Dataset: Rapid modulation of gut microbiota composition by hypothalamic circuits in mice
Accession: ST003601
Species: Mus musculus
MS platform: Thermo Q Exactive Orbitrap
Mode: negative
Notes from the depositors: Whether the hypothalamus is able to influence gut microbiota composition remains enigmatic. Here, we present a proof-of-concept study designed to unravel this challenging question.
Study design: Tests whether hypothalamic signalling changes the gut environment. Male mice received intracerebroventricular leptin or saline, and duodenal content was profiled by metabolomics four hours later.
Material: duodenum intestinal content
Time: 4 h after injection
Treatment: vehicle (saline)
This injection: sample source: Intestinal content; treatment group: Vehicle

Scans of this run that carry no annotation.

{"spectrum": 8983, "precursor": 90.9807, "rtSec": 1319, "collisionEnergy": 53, "mzs": [58.0481, 73.7584, 88.2312], "intensities": [922, 933, 1000]}

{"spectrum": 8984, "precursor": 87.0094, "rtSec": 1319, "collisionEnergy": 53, "mzs": [61.0411, 61.0549, 71.0674, 74.8315], "intensities": [1000, 892, 841, 890]}

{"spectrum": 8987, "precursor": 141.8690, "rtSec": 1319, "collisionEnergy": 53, "mzs": [51.3303, 80.4589, 91.9929], "intensities": [519, 560, 1000]}

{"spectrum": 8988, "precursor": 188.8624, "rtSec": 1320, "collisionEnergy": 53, "mzs": [61.9884, 64.0615, 74.9208, 124.8931, 142.8702, 160.8808, 160.8995], "intensities": [1000, 144, 121, 276, 353, 239, 149]}

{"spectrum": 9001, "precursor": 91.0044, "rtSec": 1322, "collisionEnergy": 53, "mzs": [56.8705, 57.3459, 60.0494, 69.4715, 69.4760, 70.0146, 77.9922], "intensities": [869, 797, 803, 874, 949, 1000, 932]}

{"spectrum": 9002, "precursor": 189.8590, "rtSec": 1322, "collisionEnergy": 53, "mzs": [61.9883, 143.8665, 161.8771, 189.8590], "intensities": [1000, 657, 405, 54]}

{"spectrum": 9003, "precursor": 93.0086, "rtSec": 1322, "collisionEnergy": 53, "mzs": [50.0289, 82.8839, 88.9911], "intensities": [598, 1000, 808]}

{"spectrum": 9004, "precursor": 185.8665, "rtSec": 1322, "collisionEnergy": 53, "mzs": [57.9758, 61.9884, 81.0999, 91.9916, 139.8743, 157.8848], "intensities": [103, 1000, 94, 118, 482, 320]}

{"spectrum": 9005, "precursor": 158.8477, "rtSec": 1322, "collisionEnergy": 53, "mzs": [64.9256, 82.5678, 83.5602, 96.4135, 132.0120, 158.8483], "intensities": [373, 350, 345, 426, 394, 1000]}

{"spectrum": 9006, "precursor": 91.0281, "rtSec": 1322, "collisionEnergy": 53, "mzs": [55.5133], "intensities": [1000]}

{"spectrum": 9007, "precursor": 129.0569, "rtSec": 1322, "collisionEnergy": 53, "mzs": [50.0278, 60.1817, 63.0990, 63.2169, 83.1948, 84.9437], "intensities": [179, 147, 150, 151, 161, 1000]}

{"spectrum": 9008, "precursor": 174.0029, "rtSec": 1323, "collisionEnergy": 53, "mzs": [50.0264, 61.9883, 71.9879, 99.9842, 139.0177], "intensities": [136, 1000, 117, 111, 120]}

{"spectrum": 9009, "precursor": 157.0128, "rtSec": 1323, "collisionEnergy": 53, "mzs": [51.3562, 52.6357, 53.8219, 55.4239, 56.8114, 59.1348, 76.0329, 79.5769, 81.7092, 89.0251, 110.5254, 110.8644, 127.2143], "intensities": [283, 276, 264, 290, 305, 325, 313, 314, 316, 1000, 328, 374, 354]}

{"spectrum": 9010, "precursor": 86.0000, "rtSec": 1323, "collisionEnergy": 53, "mzs": [50.5570, 52.7085, 59.5915, 61.8234, 68.3847, 73.1932, 73.4110, 86.0004], "intensities": [302, 305, 282, 299, 324, 311, 298, 1000]}

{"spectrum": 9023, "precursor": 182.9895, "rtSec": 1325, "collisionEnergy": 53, "mzs": [68.9959, 112.9872], "intensities": [1000, 233]}

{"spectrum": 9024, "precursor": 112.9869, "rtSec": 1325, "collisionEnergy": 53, "mzs": [68.9959], "intensities": [1000]}

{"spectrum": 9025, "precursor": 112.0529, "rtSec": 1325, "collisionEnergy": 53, "mzs": [54.8351, 59.4322, 68.5709, 85.4423, 112.0532], "intensities": [48, 41, 44, 46, 1000]}

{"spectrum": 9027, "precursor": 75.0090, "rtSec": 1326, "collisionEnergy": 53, "mzs": [60.2396, 62.8458, 75.0090], "intensities": [87, 93, 1000]}

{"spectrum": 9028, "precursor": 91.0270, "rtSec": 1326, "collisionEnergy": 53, "mzs": [50.5420, 58.6596, 66.7870, 83.9713, 86.7208], "intensities": [730, 883, 819, 808, 1000]}

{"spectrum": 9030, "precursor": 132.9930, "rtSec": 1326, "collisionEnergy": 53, "mzs": [68.9959, 75.9602, 82.9547, 91.9896, 94.9365, 98.9819, 115.0050], "intensities": [1000, 170, 173, 195, 185, 161, 288]}

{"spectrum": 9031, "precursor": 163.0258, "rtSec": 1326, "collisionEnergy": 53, "mzs": [54.0081, 60.9664, 61.9858, 61.9883], "intensities": [193, 209, 215, 1000]}

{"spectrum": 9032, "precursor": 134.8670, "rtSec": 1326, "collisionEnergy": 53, "mzs": [58.0138, 65.0146, 66.0097, 89.0251, 89.9875, 91.9901, 92.0261, 100.0070, 134.8668], "intensities": [90, 335, 115, 458, 114, 149, 904, 117, 1000]}

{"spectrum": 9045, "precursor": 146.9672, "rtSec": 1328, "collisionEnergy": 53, "mzs": [61.9883], "intensities": [1000]}

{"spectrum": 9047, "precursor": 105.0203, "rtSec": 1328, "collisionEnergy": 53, "mzs": [59.0138, 62.2238, 73.6916, 73.9433, 91.1734, 105.0203], "intensities": [1000, 96, 82, 88, 84, 102]}

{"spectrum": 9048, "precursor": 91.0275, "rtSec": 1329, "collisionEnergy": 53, "mzs": [51.7483, 52.7140, 58.1365, 59.2422, 60.2425, 66.3213], "intensities": [813, 834, 904, 1000, 967, 920]}

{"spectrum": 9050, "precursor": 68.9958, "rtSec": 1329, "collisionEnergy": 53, "mzs": [51.5789, 64.7279], "intensities": [898, 1000]}

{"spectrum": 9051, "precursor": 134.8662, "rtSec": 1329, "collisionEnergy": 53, "mzs": [58.0741, 65.0145, 89.0251, 92.0264, 96.9660, 134.8671], "intensities": [132, 582, 463, 1000, 188, 865]}

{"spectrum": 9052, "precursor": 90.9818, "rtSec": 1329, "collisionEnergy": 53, "mzs": [57.2748, 86.7095], "intensities": [842, 1000]}

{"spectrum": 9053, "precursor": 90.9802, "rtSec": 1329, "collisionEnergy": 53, "mzs": [51.1932, 53.7530, 57.0807, 68.3281], "intensities": [888, 818, 971, 1000]}

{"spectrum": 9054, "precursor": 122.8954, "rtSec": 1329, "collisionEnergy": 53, "mzs": [50.4544, 52.2356, 58.6528, 59.4106, 74.0355, 77.2829, 85.3559, 91.9901, 95.3032], "intensities": [480, 449, 531, 487, 560, 523, 514, 1000, 674]}

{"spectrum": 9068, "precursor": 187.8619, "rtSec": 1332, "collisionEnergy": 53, "mzs": [61.9884, 141.8694, 159.8800, 187.8622], "intensities": [1000, 693, 499, 86]}

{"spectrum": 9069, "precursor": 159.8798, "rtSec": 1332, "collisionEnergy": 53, "mzs": [61.9883, 70.9406, 91.9919, 141.8694, 159.8802], "intensities": [406, 132, 211, 1000, 615]}

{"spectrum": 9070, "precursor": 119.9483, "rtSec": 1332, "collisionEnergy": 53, "mzs": [55.2570, 61.9884, 81.4158], "intensities": [48, 1000, 41]}

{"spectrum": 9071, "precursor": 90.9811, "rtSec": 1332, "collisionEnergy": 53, "mzs": [63.4105, 72.8127], "intensities": [863, 1000]}

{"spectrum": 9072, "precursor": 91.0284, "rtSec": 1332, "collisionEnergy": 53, "mzs": [55.2963, 61.6243, 81.0732], "intensities": [989, 1000, 992]}

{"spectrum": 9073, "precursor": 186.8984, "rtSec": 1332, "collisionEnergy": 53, "mzs": [61.9884, 78.9597, 91.9452, 91.9896, 109.0520, 122.8960], "intensities": [1000, 67, 79, 112, 83, 490]}

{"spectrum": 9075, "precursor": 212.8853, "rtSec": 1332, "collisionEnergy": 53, "mzs": [61.9885, 91.9927, 97.8839, 120.9003, 178.1237], "intensities": [655, 422, 145, 1000, 136]}

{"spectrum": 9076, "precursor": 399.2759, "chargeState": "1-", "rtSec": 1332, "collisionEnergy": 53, "mzs": [53.9595, 53.9620, 91.9882, 91.9941, 130.1631], "intensities": [443, 416, 907, 1000, 530]}

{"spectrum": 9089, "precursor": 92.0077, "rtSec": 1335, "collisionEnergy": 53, "mzs": [59.6398, 60.4839, 64.0904, 64.6863, 66.7258, 88.5703], "intensities": [971, 771, 864, 1000, 792, 961]}

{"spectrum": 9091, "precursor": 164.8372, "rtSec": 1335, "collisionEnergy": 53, "mzs": [72.1063, 78.9594, 79.9710, 87.0544, 164.8375], "intensities": [75, 103, 74, 79, 1000]}

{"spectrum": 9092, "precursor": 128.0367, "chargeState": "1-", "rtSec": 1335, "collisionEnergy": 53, "mzs": [50.0903, 60.4406, 62.8495, 63.7371, 91.9901, 121.2861, 121.7565, 128.0369], "intensities": [54, 60, 62, 55, 112, 72, 62, 1000]}

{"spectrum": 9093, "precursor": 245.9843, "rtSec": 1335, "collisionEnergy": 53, "mzs": [61.9884], "intensities": [1000]}

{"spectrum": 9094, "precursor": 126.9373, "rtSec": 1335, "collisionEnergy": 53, "mzs": [59.2795, 62.1415, 67.7577, 68.6227, 69.6758, 70.3394, 82.9467, 94.7057, 97.3343, 99.9892, 103.7724, 109.1557], "intensities": [100, 111, 116, 119, 107, 104, 1000, 95, 101, 103, 105, 114]}

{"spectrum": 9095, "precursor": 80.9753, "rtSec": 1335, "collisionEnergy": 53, "mzs": [51.4895, 68.1843, 76.2452], "intensities": [771, 729, 1000]}

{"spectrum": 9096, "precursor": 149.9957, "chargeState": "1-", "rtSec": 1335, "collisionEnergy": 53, "mzs": [55.8146, 75.7372, 98.6333, 114.7424, 129.8950, 149.9960], "intensities": [726, 720, 790, 796, 765, 1000]}

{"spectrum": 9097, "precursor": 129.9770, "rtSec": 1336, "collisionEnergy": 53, "mzs": [61.9883, 91.9924], "intensities": [1000, 42]}

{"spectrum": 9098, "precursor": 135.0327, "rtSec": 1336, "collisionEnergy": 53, "mzs": [52.0453, 53.9482, 65.0146, 66.0098, 77.9102, 89.0250, 91.9919, 92.0262, 135.0325], "intensities": [78, 78, 391, 224, 99, 414, 137, 1000, 537]}

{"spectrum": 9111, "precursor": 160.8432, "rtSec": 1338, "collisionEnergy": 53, "mzs": [63.0491, 91.9880, 91.9932, 128.0273, 160.8435], "intensities": [16, 19, 34, 19, 1000]}

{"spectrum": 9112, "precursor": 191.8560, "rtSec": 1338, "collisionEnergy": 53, "mzs": [61.9884, 84.8698, 145.8635, 163.8742], "intensities": [1000, 45, 473, 320]}

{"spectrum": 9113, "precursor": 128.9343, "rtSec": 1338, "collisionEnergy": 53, "mzs": [63.1809, 65.5091, 70.0303, 80.5115, 84.9439, 86.7248, 91.9914, 100.3742, 110.7892], "intensities": [161, 180, 199, 199, 1000, 210, 416, 188, 182]}

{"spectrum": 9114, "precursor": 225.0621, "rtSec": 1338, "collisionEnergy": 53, "mzs": [61.9884, 88.0564, 104.9294, 220.7466], "intensities": [963, 348, 1000, 363]}

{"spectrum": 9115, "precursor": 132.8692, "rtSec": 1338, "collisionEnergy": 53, "mzs": [50.9375, 68.9959, 69.0502, 91.9913, 115.0055, 132.8694], "intensities": [129, 501, 154, 186, 163, 1000]}

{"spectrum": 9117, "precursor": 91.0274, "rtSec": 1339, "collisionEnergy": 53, "mzs": [53.0820, 54.0373, 54.9338, 59.0570, 61.0129, 61.0934, 67.8821, 68.0742, 73.9950, 85.0641, 87.8867], "intensities": [751, 754, 801, 865, 772, 1000, 970, 877, 776, 820, 988]}

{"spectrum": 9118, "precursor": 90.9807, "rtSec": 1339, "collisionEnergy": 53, "mzs": [53.8606, 84.5627, 86.7182], "intensities": [751, 793, 1000]}

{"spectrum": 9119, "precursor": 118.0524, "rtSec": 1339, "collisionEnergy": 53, "mzs": [70.9913, 72.0092, 74.0251, 91.9909], "intensities": [428, 509, 1000, 581]}

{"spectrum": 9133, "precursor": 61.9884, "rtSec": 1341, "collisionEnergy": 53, "mzs": [61.9884], "intensities": [1000]}

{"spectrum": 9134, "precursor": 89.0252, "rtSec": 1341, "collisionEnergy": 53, "mzs": [63.9211, 71.0138, 87.0094, 89.0251], "intensities": [15, 20, 32, 1000]}

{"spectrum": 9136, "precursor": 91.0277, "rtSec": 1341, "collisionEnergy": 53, "mzs": [51.6908, 58.8493, 68.1730, 70.3406], "intensities": [906, 950, 1000, 957]}

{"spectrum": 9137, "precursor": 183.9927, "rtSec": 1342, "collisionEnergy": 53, "mzs": [57.9755, 64.9276, 68.9958, 69.9993, 85.8887, 113.9908, 143.8558, 174.0064], "intensities": [209, 78, 1000, 385, 98, 204, 85, 88]}

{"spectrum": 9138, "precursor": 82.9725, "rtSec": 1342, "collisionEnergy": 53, "mzs": [52.9863, 62.7179, 66.5783], "intensities": [884, 813, 1000]}

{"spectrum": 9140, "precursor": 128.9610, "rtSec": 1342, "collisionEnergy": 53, "mzs": [59.4448, 62.1129, 63.7555, 66.4282, 84.9436, 91.9901, 92.6655, 118.6033, 119.7062], "intensities": [145, 172, 148, 227, 1000, 318, 194, 204, 185]}

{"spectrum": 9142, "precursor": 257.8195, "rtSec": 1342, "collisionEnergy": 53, "mzs": [50.0382, 51.0446, 68.9261, 74.9437, 81.9748, 91.9880, 91.9931], "intensities": [396, 405, 373, 476, 450, 697, 1000]}

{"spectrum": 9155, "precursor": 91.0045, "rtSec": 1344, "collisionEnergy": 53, "mzs": [51.8489, 85.2006, 88.3015], "intensities": [817, 995, 1000]}

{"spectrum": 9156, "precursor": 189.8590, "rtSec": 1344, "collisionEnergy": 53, "mzs": [61.9883, 143.8667, 161.8772, 189.8590], "intensities": [1000, 621, 380, 75]}

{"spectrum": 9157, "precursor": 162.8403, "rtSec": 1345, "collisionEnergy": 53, "mzs": [61.9884, 146.0965, 154.1791, 162.8404], "intensities": [66, 22, 22, 1000]}

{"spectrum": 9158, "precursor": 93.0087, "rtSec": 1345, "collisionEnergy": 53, "mzs": [63.1712, 65.0148, 74.4805, 85.7589, 85.9110, 86.7301, 90.8070], "intensities": [859, 910, 864, 845, 887, 1000, 823]}

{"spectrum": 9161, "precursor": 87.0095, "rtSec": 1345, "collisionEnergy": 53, "mzs": [50.5621, 53.3033, 55.6072, 57.2289, 59.3598, 62.1786], "intensities": [726, 935, 789, 1000, 951, 987]}

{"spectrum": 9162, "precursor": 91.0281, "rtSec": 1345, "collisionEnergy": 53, "mzs": [53.3492, 61.3394, 69.4025, 72.7185, 84.8601], "intensities": [840, 834, 993, 903, 1000]}

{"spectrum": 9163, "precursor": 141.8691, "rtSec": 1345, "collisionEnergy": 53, "mzs": [52.7504, 52.7924, 63.3820, 64.4035, 65.6749, 74.3293, 76.1311, 90.6248, 104.8506, 141.8698], "intensities": [759, 894, 860, 922, 778, 975, 915, 998, 922, 1000]}

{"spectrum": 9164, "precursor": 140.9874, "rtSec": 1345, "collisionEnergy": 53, "mzs": [59.5843, 66.6360, 68.2322, 91.1340, 91.9914, 133.1004], "intensities": [531, 450, 522, 621, 1000, 575]}

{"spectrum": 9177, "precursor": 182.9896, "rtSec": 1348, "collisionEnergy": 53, "mzs": [68.9958, 112.9871], "intensities": [1000, 236]}

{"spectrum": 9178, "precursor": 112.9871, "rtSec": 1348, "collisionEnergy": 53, "mzs": [68.9958], "intensities": [1000]}

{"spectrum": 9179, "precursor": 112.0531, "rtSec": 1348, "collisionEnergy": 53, "mzs": [53.2696, 71.4474, 77.5541, 78.4389, 91.9928, 93.1926, 103.1741, 112.0532], "intensities": [35, 39, 36, 45, 82, 38, 41, 1000]}

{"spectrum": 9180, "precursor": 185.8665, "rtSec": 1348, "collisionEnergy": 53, "mzs": [57.9757, 61.9884, 82.0012, 91.9901, 139.8745, 157.8848], "intensities": [230, 1000, 120, 129, 866, 451]}

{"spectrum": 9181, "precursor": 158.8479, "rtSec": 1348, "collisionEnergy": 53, "mzs": [53.0107, 56.0524, 91.9898, 112.9692, 158.8482], "intensities": [217, 251, 288, 296, 1000]}

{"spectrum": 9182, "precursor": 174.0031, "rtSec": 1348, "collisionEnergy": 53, "mzs": [61.9883, 63.5292, 65.4574, 68.3208, 70.6359, 71.8451, 78.3001, 91.9908, 93.5246, 99.8393, 132.2844, 139.8563, 160.3064, 172.3353], "intensities": [1000, 98, 97, 93, 105, 96, 95, 146, 99, 94, 106, 97, 126, 109]}

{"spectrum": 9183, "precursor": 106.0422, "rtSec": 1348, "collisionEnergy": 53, "mzs": [51.2915, 62.1987, 72.2315, 77.9060, 95.5082], "intensities": [659, 750, 1000, 659, 774]}

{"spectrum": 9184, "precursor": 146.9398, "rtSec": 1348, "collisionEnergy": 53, "mzs": [61.9884], "intensities": [1000]}

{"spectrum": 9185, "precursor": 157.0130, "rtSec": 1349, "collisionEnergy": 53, "mzs": [58.4250, 66.4218, 70.1095, 89.0251, 106.1721, 152.3118], "intensities": [295, 361, 307, 1000, 394, 365]}

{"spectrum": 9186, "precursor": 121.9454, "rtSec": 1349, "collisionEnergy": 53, "mzs": [61.9883, 63.0158, 66.0348, 92.0336, 94.0308], "intensities": [1000, 208, 170, 184, 396]}

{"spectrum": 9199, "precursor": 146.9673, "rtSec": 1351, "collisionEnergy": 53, "mzs": [61.9884], "intensities": [1000]}

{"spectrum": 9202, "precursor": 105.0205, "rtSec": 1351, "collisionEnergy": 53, "mzs": [59.0137, 69.1408, 85.3634, 88.8337, 105.0205], "intensities": [1000, 139, 129, 141, 206]}

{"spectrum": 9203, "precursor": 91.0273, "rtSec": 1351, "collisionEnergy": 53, "mzs": [51.8611, 56.2603, 57.7788, 65.3314, 67.5768, 68.8091, 69.5002, 71.3336, 75.9583], "intensities": [743, 777, 1000, 808, 844, 767, 820, 807, 803]}

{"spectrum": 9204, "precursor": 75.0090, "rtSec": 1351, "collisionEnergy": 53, "mzs": [55.5947, 71.9907, 75.0091], "intensities": [103, 113, 1000]}

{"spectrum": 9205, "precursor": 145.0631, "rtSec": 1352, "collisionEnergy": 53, "mzs": [52.2453, 61.9112, 66.8298, 77.8531, 91.9907, 128.8349, 137.3327], "intensities": [852, 866, 973, 968, 940, 1000, 923]}

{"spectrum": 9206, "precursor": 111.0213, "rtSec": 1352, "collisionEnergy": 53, "mzs": [64.4748, 78.5224, 78.9593, 79.8263, 86.3880, 86.7110, 91.9895, 109.3054, 111.0214], "intensities": [545, 562, 834, 614, 523, 659, 847, 624, 1000]}

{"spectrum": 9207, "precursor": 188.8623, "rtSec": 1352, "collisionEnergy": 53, "mzs": [61.9883, 94.8838, 124.8928, 142.8700], "intensities": [1000, 120, 270, 387]}

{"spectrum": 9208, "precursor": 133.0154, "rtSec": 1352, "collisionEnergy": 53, "mzs": [53.9994, 68.9959, 75.9640, 91.9899, 99.9209, 115.0056, 118.8511], "intensities": [205, 1000, 246, 363, 251, 264, 257]}

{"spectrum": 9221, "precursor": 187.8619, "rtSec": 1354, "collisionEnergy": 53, "mzs": [61.9883, 141.8695, 159.8801, 187.8619], "intensities": [1000, 624, 424, 72]}

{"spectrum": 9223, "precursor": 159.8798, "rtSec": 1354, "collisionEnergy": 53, "mzs": [61.9883, 67.0658, 91.9887, 91.9943, 141.8695, 148.0657, 159.8799], "intensities": [609, 105, 203, 151, 1000, 115, 755]}

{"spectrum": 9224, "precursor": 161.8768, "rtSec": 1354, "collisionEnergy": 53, "mzs": [91.9896, 98.4767, 143.8666, 161.8769], "intensities": [323, 244, 1000, 682]}
